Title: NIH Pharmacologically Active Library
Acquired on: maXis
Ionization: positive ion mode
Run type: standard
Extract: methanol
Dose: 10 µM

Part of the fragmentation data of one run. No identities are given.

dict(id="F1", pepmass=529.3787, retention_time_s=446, peak_mz=np.array([147.094, 163.076, 217.203, 272.862, 313.856, 327.225, 345.730, 496.763, 511.451, 529.371]), rel=np.array([223, 206, 296, 262, 212, 312, 240, 212, 212, 999]))

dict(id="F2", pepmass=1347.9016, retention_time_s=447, peak_mz=np.array([608.386, 663.459, 685.434, 686.437, 687.440, 688.442]), rel=np.array([11, 10, 999, 450, 130, 25]))

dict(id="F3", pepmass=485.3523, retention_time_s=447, peak_mz=np.array([87.037, 100.900, 184.878, 266.073, 268.709, 356.688, 394.428, 401.229, 482.245, 485.347]), rel=np.array([152, 142, 149, 168, 158, 149, 149, 133, 145, 999]))

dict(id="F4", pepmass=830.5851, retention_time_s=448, peak_mz=np.array([173.084, 242.149, 260.166, 270.142, 598.402, 658.409, 685.443, 768.548, 770.542, 830.573]), rel=np.array([442, 350, 452, 343, 350, 312, 305, 368, 330, 999]))

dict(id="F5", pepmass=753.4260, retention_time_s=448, peak_mz=np.array([685.437, 686.446, 693.335, 694.341, 695.351, 696.351, 709.380, 710.388, 711.376, 712.379]), rel=np.array([568, 167, 159, 175, 151, 122, 585, 480, 999, 418]))

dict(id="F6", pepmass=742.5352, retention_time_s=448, peak_mz=np.array([205.082, 223.098, 234.141, 251.091, 269.101, 630.385, 632.426, 685.442, 686.427, 687.480]), rel=np.array([388, 299, 315, 999, 320, 271, 251, 546, 591, 570]))

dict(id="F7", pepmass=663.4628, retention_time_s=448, peak_mz=np.array([327.079, 383.141, 384.145, 439.202, 440.208, 495.265, 496.269, 497.273, 551.327, 552.333]), rel=np.array([351, 692, 243, 855, 256, 999, 374, 100, 473, 215]))

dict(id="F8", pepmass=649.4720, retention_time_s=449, peak_mz=np.array([135.006, 212.063, 213.076, 535.329, 538.346, 589.441, 590.447, 591.381, 647.445, 649.465]), rel=np.array([108, 108, 184, 373, 177, 206, 220, 139, 999, 715]))

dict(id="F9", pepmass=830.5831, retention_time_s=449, peak_mz=np.array([172.116, 270.153, 332.151, 374.163, 656.421, 657.427, 659.434, 769.554, 828.580, 828.645]), rel=np.array([673, 927, 846, 999, 642, 663, 744, 734, 683, 622]))

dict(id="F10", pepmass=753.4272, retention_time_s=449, peak_mz=np.array([678.335, 685.439, 686.443, 693.338, 694.350, 695.347, 709.379, 710.383, 711.383, 712.383]), rel=np.array([127, 264, 166, 129, 201, 220, 586, 481, 999, 434]))

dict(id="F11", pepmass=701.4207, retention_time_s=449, peak_mz=np.array([111.112, 184.883, 194.019, 194.154, 645.418, 670.669, 698.926, 699.391, 699.466, 699.737]), rel=np.array([568, 526, 673, 494, 736, 705, 641, 999, 799, 516]))

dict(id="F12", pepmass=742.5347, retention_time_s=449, peak_mz=np.array([205.088, 223.095, 233.079, 251.089, 269.104, 574.336, 575.360, 633.422, 685.423, 742.524]), rel=np.array([359, 296, 344, 999, 374, 296, 355, 367, 677, 913]))

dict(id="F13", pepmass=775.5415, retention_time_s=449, peak_mz=np.array([109.077, 259.305, 386.841, 421.157, 481.328, 495.279, 551.273, 551.332, 663.419, 772.829]), rel=np.array([799, 999, 768, 768, 784, 861, 891, 768, 845, 876]))

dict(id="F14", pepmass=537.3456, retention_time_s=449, peak_mz=np.array([109.101, 127.908, 169.132, 175.045, 202.116, 208.136, 213.945, 350.174, 467.788, 537.352]), rel=np.array([866, 489, 479, 479, 530, 510, 520, 489, 510, 999]))

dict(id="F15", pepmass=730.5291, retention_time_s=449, peak_mz=np.array([294.137, 391.285, 477.319, 498.286, 591.383, 685.437, 686.266, 686.437, 687.444, 688.443]), rel=np.array([56, 36, 47, 40, 37, 225, 34, 999, 527, 74]))

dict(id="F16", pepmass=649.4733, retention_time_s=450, peak_mz=np.array([121.065, 167.072, 195.067, 213.077, 535.326, 536.327, 537.339, 538.343, 589.445, 647.451]), rel=np.array([318, 597, 528, 776, 423, 307, 625, 259, 307, 999]))

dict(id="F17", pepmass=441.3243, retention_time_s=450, peak_mz=np.array([260.200, 262.051, 283.099, 346.163, 352.675, 353.184, 353.687, 354.170, 354.680, 420.120]), rel=np.array([331, 401, 338, 359, 999, 605, 668, 422, 528, 443]))

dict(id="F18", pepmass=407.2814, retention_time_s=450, peak_mz=np.array([144.100, 173.010, 183.029, 266.167, 267.816, 295.148, 338.178, 377.279, 382.173, 404.277]), rel=np.array([380, 371, 380, 380, 361, 999, 371, 400, 342, 409]))

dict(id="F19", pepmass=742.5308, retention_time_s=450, peak_mz=np.array([205.088, 251.091, 269.100, 381.304, 463.232, 632.431, 685.417, 685.435, 687.484, 742.525]), rel=np.array([704, 907, 316, 533, 302, 352, 313, 323, 338, 999]))

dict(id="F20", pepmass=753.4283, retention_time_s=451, peak_mz=np.array([685.428, 686.432, 693.349, 694.350, 695.356, 709.378, 710.379, 711.378, 712.381, 750.520]), rel=np.array([213, 190, 186, 152, 176, 999, 575, 981, 317, 226]))

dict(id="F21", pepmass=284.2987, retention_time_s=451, peak_mz=np.array([95.053, 102.092, 103.093, 109.101, 113.059, 116.105, 172.043, 181.111, 185.123, 267.275]), rel=np.array([619, 847, 495, 437, 437, 999, 495, 495, 476, 456]))

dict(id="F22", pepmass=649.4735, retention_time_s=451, peak_mz=np.array([139.072, 195.061, 213.076, 423.189, 477.324, 536.321, 537.343, 538.352, 590.437, 647.448]), rel=np.array([234, 213, 999, 312, 249, 188, 221, 236, 204, 689]))

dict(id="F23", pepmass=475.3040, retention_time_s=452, peak_mz=np.array([103.923, 182.978, 234.750, 251.047, 252.055, 307.107, 308.109, 363.172, 364.166, 456.229]), rel=np.array([158, 158, 161, 999, 421, 489, 328, 365, 164, 167]))

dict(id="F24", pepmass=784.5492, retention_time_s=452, peak_mz=np.array([107.072, 122.036, 122.097, 123.096, 124.088, 126.104, 155.086, 439.206, 495.265, 545.260]), rel=np.array([211, 135, 999, 505, 224, 108, 110, 131, 239, 144]))

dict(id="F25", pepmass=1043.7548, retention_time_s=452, peak_mz=np.array([311.123, 383.278, 383.315, 385.235, 386.240, 519.265, 581.038, 649.450, 685.431, 686.429]), rel=np.array([123, 195, 163, 308, 138, 126, 123, 138, 999, 708]))

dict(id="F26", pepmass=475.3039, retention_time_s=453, peak_mz=np.array([147.116, 175.012, 251.046, 252.048, 253.058, 307.109, 308.114, 345.156, 363.170, 401.223]), rel=np.array([132, 121, 999, 270, 108, 367, 130, 97, 265, 260]))

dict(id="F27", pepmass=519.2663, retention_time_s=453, peak_mz=np.array([92.012, 146.096, 339.199, 357.756, 420.422, 447.294, 479.269, 480.275, 517.367, 519.259]), rel=np.array([87, 79, 94, 82, 82, 81, 999, 178, 165, 789]))

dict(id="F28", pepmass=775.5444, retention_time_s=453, peak_mz=np.array([53.897, 278.111, 310.123, 340.138, 489.413, 551.282, 551.340, 662.826, 664.407, 775.534]), rel=np.array([217, 221, 248, 234, 243, 274, 243, 283, 270, 999]))

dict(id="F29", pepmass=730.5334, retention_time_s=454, peak_mz=np.array([294.132, 377.244, 477.326, 685.433, 686.289, 686.436, 686.535, 687.438, 688.441, 728.455]), rel=np.array([44, 34, 70, 196, 30, 999, 31, 424, 65, 40]))

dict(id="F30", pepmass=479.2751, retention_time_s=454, peak_mz=np.array([119.090, 193.188, 251.046, 251.086, 252.050, 253.056, 257.079, 308.118, 362.856, 364.178]), rel=np.array([236, 256, 979, 241, 999, 477, 281, 377, 261, 427]))
